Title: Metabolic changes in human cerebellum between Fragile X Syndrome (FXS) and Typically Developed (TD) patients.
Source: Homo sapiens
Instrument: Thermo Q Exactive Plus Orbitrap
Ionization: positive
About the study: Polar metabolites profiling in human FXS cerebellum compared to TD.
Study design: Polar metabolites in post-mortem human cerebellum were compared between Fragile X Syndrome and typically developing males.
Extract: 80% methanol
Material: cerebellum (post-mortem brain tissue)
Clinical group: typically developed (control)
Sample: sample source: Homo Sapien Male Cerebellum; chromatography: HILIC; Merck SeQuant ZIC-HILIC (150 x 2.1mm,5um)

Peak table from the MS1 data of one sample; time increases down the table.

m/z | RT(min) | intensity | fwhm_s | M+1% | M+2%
88.078 | 0.76 | 1.0e5 | 10 | - | -
212.105 | 0.76 | 4.1e4 | 9 | - | -
150.007 | 0.76 | 2.2e4 | 44 | - | -
433.254 | 0.79 | 2.6e4 | 38 | - | -
168.123 | 0.79 | 1.9e4 | 22 | - | -
157.994 | 0.79 | 1.9e4 | 28 | - | -
130.155 | 0.81 | 5.5e4 | 22 | - | -
212.118 | 0.81 | 2.0e4 | 22 | - | -
155.107 | 0.83 | 2.8e4 | 29 | - | -
84.064 | 0.83 | 2.7e4 | 88 | - | -
294.227 | 0.83 | 2.2e4 | 47 | - | -
153.102 | 0.83 | 2.0e4 | 22 | - | -
87.056 | 0.83 | 2.0e4 | 26 | - | -
200.165 | 0.86 | 2.9e4 | 16 | - | -
116.962 | 0.86 | 2.8e4 | 76 | - | -
256.263 | 0.86 | 2.2e4 | 16 | - | -
180.138 | 0.86 | 1.9e4 | 25 | - | -
164.136 | 0.88 | 2.2e4 | 51 | - | -
131.997 | 0.88 | 2.1e4 | 41 | - | -
209.154 | 0.88 | 2.0e4 | 20 | - | -
166.097 | 0.88 | 1.9e4 | 12 | - | -
377.229 | 0.91 | 2.8e4 | 60 | - | -
117.066 | 0.91 | 2.5e4 | 60 | - | -
162.907 | 0.91 | 2.3e4 | 91 | - | -
105.074 | 0.91 | 1.9e4 | 9 | - | -
124.087 | 0.93 | 4.8e4 | 12 | - | -
114.055 | 0.93 | 2.5e4 | 23 | - | -
578.416 | 0.93 | 2.4e4 | 19 | - | -
505.509 | 0.93 | 2.1e4 | 16 | - | -
233.915 | 0.96 | 9.8e4 | 6 | - | -
213.127 | 0.96 | 3.3e4 | 26 | - | -
124.076 | 0.96 | 2.5e4 | 18 | - | -
372.256 | 0.96 | 2.2e4 | 37 | - | -
116.144 | 0.96 | 1.8e4 | 13 | - | -
610.576 | 0.96 | 1.7e4 | 19 | - | -
107.049 | 0.96 | 1.4e4 | 13 | - | -
796.737 | 0.98 | 2.6e4 | 26 | - | -
600.467 | 0.98 | 2.3e4 | 40 | - | -
866.814 | 0.98 | 2.2e4 | 13 | - | -
384.221 | 0.98 | 2.0e4 | 16 | - | -
100.051 | 0.98 | 2.0e4 | 12 | - | -
183.169 | 0.98 | 1.6e4 | 10 | - | -
227.139 | 0.98 | 1.4e4 | 9 | - | -
124.087 | 1.01 | 5.5e4 | 28 | - | -
243.185 | 1.01 | 2.7e4 | 32 | - | -
201.160 | 1.01 | 2.4e4 | 22 | - | -
173.165 | 1.01 | 2.2e4 | 28 | - | -
138.091 | 1.01 | 1.9e4 | 29 | - | -
418.379 | 1.01 | 1.9e4 | 37 | - | -
174.112 | 1.01 | 1.7e4 | 13 | - | -
853.802 | 1.03 | 2.7e4 | 66 | - | -
97.040 | 1.03 | 2.4e4 | 59 | - | -
186.008 | 1.03 | 1.7e4 | 15 | - | -
126.103 | 1.05 | 2.6e4 | 108 | - | -
117.960 | 1.05 | 2.5e4 | 29 | - | -
174.149 | 1.05 | 2.4e4 | 50 | - | -
193.122 | 1.05 | 2.4e4 | 26 | - | -
297.159 | 1.05 | 2.2e4 | 12 | - | -
240.142 | 1.05 | 2.2e4 | 41 | - | -
172.108 | 1.05 | 2.1e4 | 12 | - | -
212.081 | 1.05 | 2.1e4 | 25 | - | -
154.123 | 1.05 | 1.9e4 | 35 | - | -
147.065 | 1.05 | 1.9e4 | 13 | - | -
180.159 | 1.08 | 2.5e4 | 76 | - | -
452.394 | 1.08 | 1.8e4 | 10 | - | -
130.106 | 1.08 | 1.8e4 | 15 | - | -
96.083 | 1.08 | 1.6e4 | 32 | - | -
156.077 | 1.10 | 2.5e4 | 25 | - | -
133.101 | 1.10 | 2.0e4 | 26 | - | -
141.102 | 1.10 | 1.9e4 | 10 | - | -
166.123 | 1.10 | 1.8e4 | 12 | - | -
278.248 | 1.13 | 2.7e4 | 82 | - | -
164.107 | 1.13 | 2.7e4 | 28 | - | -
155.047 | 1.13 | 2.6e4 | 18 | - | -
370.233 | 1.13 | 2.4e4 | 19 | - | -
223.119 | 1.13 | 1.9e4 | 12 | - | -
183.102 | 1.13 | 1.8e4 | 13 | - | -
144.064 | 1.13 | 1.7e4 | 10 | - | -
199.176 | 1.13 | 1.6e4 | 10 | - | -
134.080 | 1.15 | 2.9e4 | 21 | - | -
216.123 | 1.15 | 2.3e4 | 21 | - | -
159.157 | 1.15 | 2.2e4 | 45 | - | -
230.175 | 1.15 | 2.1e4 | 16 | - | -
353.120 | 1.15 | 2.0e4 | 25 | - | -
133.064 | 1.15 | 2.0e4 | 23 | - | -
120.066 | 1.15 | 2.0e4 | 23 | - | -
350.326 | 1.15 | 1.9e4 | 16 | - | -
380.337 | 1.18 | 3.4e4 | 231 | - | -
308.279 | 1.18 | 2.5e4 | 72 | - | -
188.107 | 1.18 | 2.1e4 | 47 | - | -
505.508 | 1.18 | 1.7e4 | 12 | - | -
300.194 | 1.18 | 1.7e4 | 10 | - | -
640.586 | 1.20 | 3.7e4 | 85 | - | -
128.071 | 1.20 | 3.0e4 | 108 | - | -
246.134 | 1.20 | 1.9e4 | 25 | - | -
141.983 | 1.20 | 1.6e4 | 15 | - | -
400.305 | 1.23 | 2.4e4 | 41 | - | -
319.284 | 1.23 | 1.9e4 | 10 | - | -
430.281 | 1.23 | 1.8e4 | 28 | - | -
296.045 | 1.23 | 1.6e4 | 19 | - | -
297.242 | 1.25 | 2.5e4 | 42 | - | -
796.539 | 1.25 | 2.4e4 | 38 | - | -
114.055 | 1.25 | 1.9e4 | 10 | - | -
198.124 | 1.25 | 1.7e4 | 16 | - | -
210.113 | 1.25 | 1.5e4 | 6 | - | -
316.175 | 1.27 | 2.3e4 | 23 | - | -
212.105 | 1.30 | 4.2e4 | 50 | - | -
169.097 | 1.30 | 2.2e4 | 20 | - | -
225.123 | 1.30 | 2.0e4 | 35 | - | -
168.158 | 1.30 | 2.0e4 | 19 | - | -
200.165 | 1.30 | 1.9e4 | 9 | - | -
233.915 | 1.32 | 5.9e4 | 15 | - | -
149.060 | 1.32 | 2.5e4 | 67 | - | -
297.058 | 1.32 | 2.5e4 | 78 | - | -
165.139 | 1.32 | 2.4e4 | 9 | - | -
130.106 | 1.32 | 2.0e4 | 10 | - | -
198.185 | 1.32 | 1.8e4 | 34 | - | -
150.007 | 1.32 | 1.8e4 | 16 | - | -
198.128 | 1.32 | 1.6e4 | 13 | - | -
212.091 | 1.35 | 1.3e5 | 53 | - | -
350.326 | 1.35 | 2.0e4 | 25 | - | -
127.073 | 1.35 | 2.0e4 | 20 | - | -
198.113 | 1.35 | 1.9e4 | 12 | - | -
150.128 | 1.35 | 1.9e4 | 19 | - | -
258.243 | 1.35 | 1.8e4 | 18 | - | -
83.050 | 1.35 | 1.8e4 | 15 | - | -
220.170 | 1.35 | 1.6e4 | 15 | - | -
235.913 | 1.37 | 3.1e4 | 15 | - | -
433.254 | 1.37 | 2.3e4 | 12 | - | -
258.170 | 1.37 | 2.1e4 | 35 | - | -
144.102 | 1.37 | 2.1e4 | 15 | - | -
431.330 | 1.37 | 2.0e4 | 18 | - | -
116.144 | 1.37 | 1.9e4 | 12 | - | -
114.970 | 1.37 | 1.9e4 | 10 | - | -
199.176 | 1.37 | 1.7e4 | 15 | - | -
382.041 | 1.40 | 4.5e4 | 22 | - | -
364.342 | 1.40 | 2.5e4 | 40 | - | -
165.102 | 1.40 | 1.8e4 | 28 | - | -
160.116 | 1.40 | 1.5e4 | 25 | - | -
639.611 | 1.42 | 2.8e4 | 34 | - | -
194.154 | 1.42 | 2.7e4 | 26 | - | -
139.087 | 1.42 | 2.6e4 | 32 | - | -
256.263 | 1.42 | 2.3e4 | 9 | - | -
437.345 | 1.42 | 2.3e4 | 38 | - | -
294.227 | 1.42 | 2.0e4 | 18 | - | -
401.247 | 1.42 | 1.9e4 | 19 | - | -
107.049 | 1.42 | 1.8e4 | 25 | - | -
482.405 | 1.42 | 1.8e4 | 20 | - | -
187.144 | 1.42 | 1.7e4 | 10 | - | -
211.169 | 1.42 | 1.7e4 | 16 | - | -
554.462 | 1.42 | 1.5e4 | 10 | - | -
237.196 | 1.44 | 1.1e5 | 64 | - | -
74.099 | 1.44 | 4.1e4 | 15 | - | -
140.143 | 1.44 | 2.0e4 | 40 | - | -
81.070 | 1.44 | 1.8e4 | 15 | - | -
147.065 | 1.44 | 1.7e4 | 9 | - | -
134.081 | 1.47 | 3.5e4 | 34 | - | -
669.621 | 1.47 | 2.3e4 | 48 | - | -
243.185 | 1.47 | 1.9e4 | 18 | - | -
124.076 | 1.47 | 1.8e4 | 16 | - | -
199.011 | 1.47 | 1.5e4 | 22 | - | -
685.202 | 1.49 | 2.4e4 | 29 | - | -
577.468 | 1.49 | 1.9e4 | 13 | - | -
82.066 | 1.52 | 1.9e4 | 32 | - | -
168.123 | 1.54 | 2.5e4 | 31 | - | -
370.233 | 1.54 | 2.5e4 | 38 | - | -
121.040 | 1.54 | 2.4e4 | 26 | - | -
153.091 | 1.54 | 2.2e4 | 31 | - | -
223.119 | 1.54 | 2.0e4 | 19 | - | -
144.063 | 1.54 | 1.8e4 | 12 | - | -
326.378 | 1.54 | 1.7e4 | 15 | - | -
141.091 | 1.54 | 1.5e4 | 12 | - | -
339.312 | 1.57 | 3.0e4 | 53 | - | -
286.212 | 1.57 | 2.8e4 | 63 | - | -
157.984 | 1.57 | 1.5e4 | 15 | - | -
199.217 | 1.59 | 5.8e4 | 35 | - | -
124.087 | 1.59 | 5.2e4 | 19 | - | -
160.984 | 1.59 | 2.8e4 | 61 | - | -
234.185 | 1.59 | 2.7e4 | 47 | - | -
89.073 | 1.59 | 2.5e4 | 111 | - | -
290.269 | 1.59 | 2.3e4 | 28 | - | -
129.066 | 1.59 | 2.3e4 | 19 | - | -
238.199 | 1.59 | 2.2e4 | 37 | - | -
193.122 | 1.59 | 1.8e4 | 15 | - | -
150.027 | 1.62 | 2.9e4 | 82 | - | -
505.508 | 1.62 | 2.3e4 | 13 | - | -
119.126 | 1.62 | 2.2e4 | 48 | - | -
99.100 | 1.62 | 2.2e4 | 22 | - | -
209.069 | 1.62 | 2.1e4 | 38 | - | -
164.136 | 1.62 | 2.0e4 | 20 | - | -
544.457 | 1.62 | 2.0e4 | 10 | - | -
231.134 | 1.62 | 1.8e4 | 57 | - | -
173.165 | 1.62 | 1.6e4 | 15 | - | -
134.081 | 1.64 | 2.9e4 | 37 | - | -
198.112 | 1.64 | 2.4e4 | 9 | - | -
183.169 | 1.64 | 2.2e4 | 10 | - | -
140.082 | 1.64 | 2.1e4 | 32 | - | -
240.170 | 1.64 | 1.9e4 | 13 | - | -
154.097 | 1.64 | 1.5e4 | 13 | - | -
212.106 | 1.66 | 4.3e4 | 18 | - | -
117.960 | 1.66 | 3.1e4 | 34 | - | -
137.046 | 1.66 | 2.4e4 | 16 | - | -
88.080 | 1.66 | 2.3e4 | 7 | - | -
184.170 | 1.66 | 2.2e4 | 23 | - | -
211.200 | 1.66 | 2.0e4 | 32 | - | -
150.091 | 1.66 | 2.0e4 | 12 | - | -
138.066 | 1.66 | 1.9e4 | 23 | - | -
212.118 | 1.69 | 4.0e4 | 83 | - | -
122.077 | 1.69 | 2.8e4 | 61 | - | -
209.154 | 1.69 | 2.6e4 | 19 | - | -
168.102 | 1.69 | 2.3e4 | 22 | - | -
796.737 | 1.69 | 2.1e4 | 20 | - | -
195.088 | 1.69 | 2.1e4 | 7 | - | -
256.263 | 1.69 | 2.1e4 | 13 | - | -
164.067 | 1.69 | 2.0e4 | 35 | - | -
422.383 | 1.69 | 2.0e4 | 19 | - | -
225.123 | 1.69 | 1.7e4 | 6 | - | -
839.787 | 1.69 | 1.6e4 | 16 | - | -
118.123 | 1.71 | 2.6e5 | 82 | - | -
156.102 | 1.71 | 2.5e4 | 73 | - | -
157.994 | 1.71 | 2.3e4 | 32 | - | -
182.009 | 1.71 | 2.3e4 | 44 | - | -
126.991 | 1.71 | 2.1e4 | 15 | - | -
251.054 | 1.71 | 2.0e4 | 23 | - | -
166.098 | 1.71 | 1.8e4 | 19 | - | -
219.185 | 1.74 | 2.3e4 | 18 | - | -
141.983 | 1.74 | 1.9e4 | 23 | - | -
231.111 | 1.74 | 1.7e4 | 16 | - | -
357.147 | 1.74 | 1.7e4 | 12 | - | -
418.379 | 1.76 | 2.1e4 | 12 | - | -
107.061 | 1.76 | 1.9e4 | 10 | - | -
107.049 | 1.76 | 1.7e4 | 13 | - | -
113.112 | 1.79 | 3.4e4 | 16 | - | -
150.007 | 1.79 | 2.5e4 | 18 | - | -
124.076 | 1.79 | 2.2e4 | 12 | - | -
110.097 | 1.79 | 2.1e4 | 53 | - | -
176.143 | 1.79 | 2.0e4 | 9 | - | -
235.080 | 1.81 | 2.6e4 | 92 | - | -
212.091 | 1.84 | 1.3e5 | 16 | - | -
430.279 | 1.84 | 4.1e4 | 20 | - | -
166.086 | 1.84 | 2.5e4 | 10 | - | -
240.142 | 1.84 | 2.4e4 | 22 | - | -
256.175 | 1.84 | 2.0e4 | 18 | - | -
532.355 | 1.86 | 2.4e5 | 9 | 26 | -
890.636 | 1.86 | 4.1e4 | 6 | - | -
290.189 | 1.86 | 3.4e4 | 6 | - | -
504.323 | 1.86 | 3.3e4 | 10 | - | -
826.675 | 1.86 | 3.1e4 | 9 | - | -
97.040 | 1.86 | 2.5e4 | 63 | - | -
152.071 | 1.86 | 2.3e4 | 63 | - | -
776.232 | 1.88 | 2.1e5 | 9 | 67 | 64
836.543 | 1.88 | 1.6e5 | 10 | 59 | 27
851.251 | 1.88 | 1.0e5 | 10 | - | -
627.535 | 1.88 | 9.9e4 | 10 | 50 | -
904.590 | 1.88 | 9.0e4 | 12 | 60 | -
762.527 | 1.88 | 5.8e4 | 13 | - | -
577.518 | 1.88 | 5.1e4 | 9 | - | -
810.680 | 1.88 | 3.7e4 | 9 | - | -
814.557 | 1.88 | 2.8e4 | 9 | - | -
103.087 | 1.88 | 2.6e4 | 32 | - | -
816.573 | 1.88 | 2.5e4 | 6 | - | -
828.691 | 1.88 | 2.5e4 | 13 | - | -
850.783 | 1.88 | 2.4e4 | 67 | - | -
854.574 | 1.88 | 2.3e4 | 6 | - | -
663.453 | 1.91 | 2.6e5 | 10 | - | -
790.559 | 1.91 | 2.5e5 | 12 | 47 | 17
680.480 | 1.91 | 2.1e5 | 10 | 45 | -
371.101 | 1.91 | 2.1e5 | 12 | 32 | 19
788.543 | 1.91 | 1.5e5 | 9 | 40 | -
445.120 | 1.91 | 1.1e5 | 10 | 41 | -
852.250 | 1.91 | 9.5e4 | 10 | 50 | -
924.269 | 1.91 | 6.0e4 | 12 | 93 | 96
812.541 | 1.91 | 3.3e4 | 7 | - | -
171.100 | 1.91 | 3.1e4 | 78 | - | -
350.207 | 1.91 | 3.0e4 | 10 | - | -
582.207 | 1.91 | 2.7e4 | 7 | - | -
405.524 | 1.91 | 2.5e4 | 6 | - | -
171.142 | 1.91 | 2.4e4 | 16 | - | -
482.405 | 1.91 | 2.1e4 | 15 | - | -
463.130 | 1.93 | 1.8e5 | 9 | 34 | -
223.064 | 1.93 | 1.5e5 | 10 | - | -
480.157 | 1.93 | 1.4e5 | 9 | 38 | -
297.082 | 1.93 | 1.3e5 | 10 | - | -
850.250 | 1.93 | 1.1e5 | 10 | - | -
610.184 | 1.93 | 7.3e4 | 13 | 51 | -
536.165 | 1.93 | 7.1e4 | 16 | 45 | -
219.174 | 1.93 | 6.6e4 | 18 | - | -
190.071 | 1.93 | 6.1e4 | 10 | - | -
355.070 | 1.93 | 3.8e4 | 7 | - | -
403.299 | 1.93 | 3.6e4 | 29 | - | -
78.723 | 1.93 | 2.8e4 | 7 | - | -
826.537 | 1.93 | 2.3e4 | 7 | - | -
293.191 | 1.96 | 1.6e5 | 9 | 35 | -
389.112 | 1.96 | 1.5e5 | 9 | 34 | -
430.243 | 1.96 | 8.5e4 | 9 | - | -
300.199 | 1.96 | 6.0e4 | 12 | - | -
297.242 | 1.96 | 4.9e4 | 18 | - | -
647.458 | 1.96 | 4.9e4 | 18 | - | -
338.341 | 1.96 | 4.7e4 | 16 | - | -
149.045 | 1.96 | 4.1e4 | 9 | - | -
508.189 | 1.96 | 3.6e4 | 6 | - | -
265.104 | 1.96 | 3.1e4 | 129 | - | -
828.554 | 1.96 | 3.1e4 | 6 | - | -
684.203 | 1.98 | 6.6e4 | 29 | - | -
431.383 | 1.98 | 4.9e4 | 12 | - | -
295.227 | 1.98 | 3.2e4 | 10 | - | -
760.584 | 1.98 | 3.2e4 | 13 | - | -
344.316 | 1.98 | 2.6e4 | 10 | - | -
500.379 | 2.01 | 9.6e4 | 10 | - | -
314.269 | 2.01 | 6.7e4 | 13 | - | -
416.228 | 2.01 | 6.1e4 | 9 | - | -
342.300 | 2.01 | 5.2e4 | 10 | - | -
308.279 | 2.01 | 3.1e4 | 40 | - | -
392.287 | 2.01 | 2.4e4 | 15 | - | -
286.238 | 2.03 | 6.5e4 | 61 | - | -
343.199 | 2.03 | 4.0e4 | 7 | - | -
186.197 | 2.03 | 2.4e4 | 20 | - | -
285.335 | 2.03 | 2.2e4 | 25 | - | -
180.138 | 2.03 | 2.0e4 | 31 | - | -
294.206 | 2.03 | 1.9e4 | 9 | - | -
119.086 | 2.05 | 1.6e5 | 285 | - | -
442.337 | 2.05 | 1.6e5 | 9 | 24 | -
243.183 | 2.05 | 1.5e5 | 10 | 38 | -
246.152 | 2.05 | 6.3e4 | 6 | - | -
124.087 | 2.05 | 4.7e4 | 25 | - | -
105.111 | 2.05 | 4.4e4 | 19 | - | -
177.055 | 2.05 | 4.4e4 | 9 | - | -
123.080 | 2.05 | 4.2e4 | 15 | - | -
530.391 | 2.05 | 3.5e4 | 9 | - | -
155.107 | 2.05 | 2.4e4 | 23 | - | -
120.066 | 2.05 | 2.2e4 | 20 | - | -
316.212 | 2.08 | 1.9e5 | 10 | 16 | -
384.296 | 2.08 | 9.7e4 | 9 | - | -
367.269 | 2.08 | 4.0e4 | 6 | - | -
703.574 | 2.08 | 3.5e4 | 13 | - | -
211.133 | 2.08 | 3.1e4 | 12 | - | -
123.117 | 2.08 | 3.0e4 | 18 | - | -
685.203 | 2.08 | 3.0e4 | 34 | - | -
209.154 | 2.08 | 2.9e4 | 15 | - | -
294.227 | 2.08 | 2.5e4 | 13 | - | -
139.112 | 2.08 | 2.3e4 | 16 | - | -
370.233 | 2.08 | 2.2e4 | 31 | - | -
228.196 | 2.10 | 1.5e5 | 12 | - | -
172.170 | 2.10 | 1.1e5 | 13 | - | -
570.282 | 2.10 | 1.0e5 | 9 | - | -
163.075 | 2.10 | 6.3e4 | 23 | - | -
155.047 | 2.10 | 4.6e4 | 13 | - | -
273.254 | 2.10 | 4.3e4 | 18 | - | -
192.138 | 2.10 | 4.2e4 | 50 | - | -
113.112 | 2.10 | 3.3e4 | 10 | - | -
97.065 | 2.10 | 3.3e4 | 41 | - | -
167.107 | 2.10 | 2.9e4 | 67 | - | -
159.157 | 2.10 | 2.9e4 | 20 | - | -
239.128 | 2.10 | 2.8e4 | 7 | - | -
316.285 | 2.10 | 2.6e4 | 9 | - | -
107.967 | 2.10 | 2.3e4 | 20 | - | -
230.175 | 2.10 | 2.3e4 | 48 | - | -
87.045 | 2.10 | 2.0e4 | 13 | - | -
126.066 | 2.10 | 2.0e4 | 23 | - | -
300.217 | 2.13 | 2.0e5 | 9 | - | -
309.227 | 2.13 | 2.0e5 | 9 | - | -
524.298 | 2.13 | 9.2e4 | 10 | 32 | -
601.335 | 2.13 | 7.5e4 | 12 | - | -
526.314 | 2.13 | 7.3e4 | 12 | - | -
255.159 | 2.13 | 7.1e4 | 7 | - | -
326.254 | 2.13 | 6.4e4 | 9 | - | -
98.985 | 2.13 | 6.2e4 | 10 | - | -
522.597 | 2.13 | 2.9e4 | 20 | - | -
356.264 | 2.13 | 2.8e4 | 7 | - | -
348.238 | 2.13 | 2.6e4 | 6 | - | -
361.273 | 2.13 | 2.4e4 | 7 | - | -
211.169 | 2.13 | 2.4e4 | 7 | - | -
466.329 | 2.13 | 2.4e4 | 9 | - | -
152.071 | 2.13 | 2.0e4 | 10 | - | -
107.049 | 2.13 | 2.0e4 | 12 | - | -
331.205 | 2.15 | 1.7e5 | 7 | 23 | -
583.324 | 2.15 | 9.4e4 | 10 | 38 | -
174.131 | 2.15 | 5.6e4 | 6 | - | -
272.131 | 2.15 | 5.0e4 | 6 | - | -
200.165 | 2.15 | 3.8e4 | 47 | - | -
242.175 | 2.15 | 3.1e4 | 69 | - | -
640.587 | 2.15 | 3.0e4 | 29 | - | -
195.138 | 2.15 | 2.6e4 | 22 | - | -
164.107 | 2.15 | 2.3e4 | 41 | - | -
278.248 | 2.15 | 2.0e4 | 12 | - | -
731.606 | 2.18 | 1.0e5 | 19 | 50 | -
482.324 | 2.18 | 7.7e4 | 15 | - | -
386.274 | 2.18 | 5.7e4 | 9 | - | -
214.180 | 2.18 | 4.7e4 | 13 | - | -
251.185 | 2.20 | 2.1e5 | 9 | - | -
342.248 | 2.20 | 7.7e4 | 9 | - | -
272.222 | 2.20 | 2.9e4 | 12 | - | -
909.865 | 2.20 | 2.7e4 | 40 | - | -
153.091 | 2.20 | 2.6e4 | 25 | - | -
115.076 | 2.20 | 2.3e4 | 12 | - | -
810.752 | 2.20 | 2.1e4 | 13 | - | -
204.105 | 2.23 | 1.3e5 | 7 | - | -
524.371 | 2.23 | 1.0e5 | 12 | 38 | -
522.355 | 2.23 | 9.6e4 | 10 | 29 | -
306.191 | 2.23 | 4.4e4 | 9 | - | -
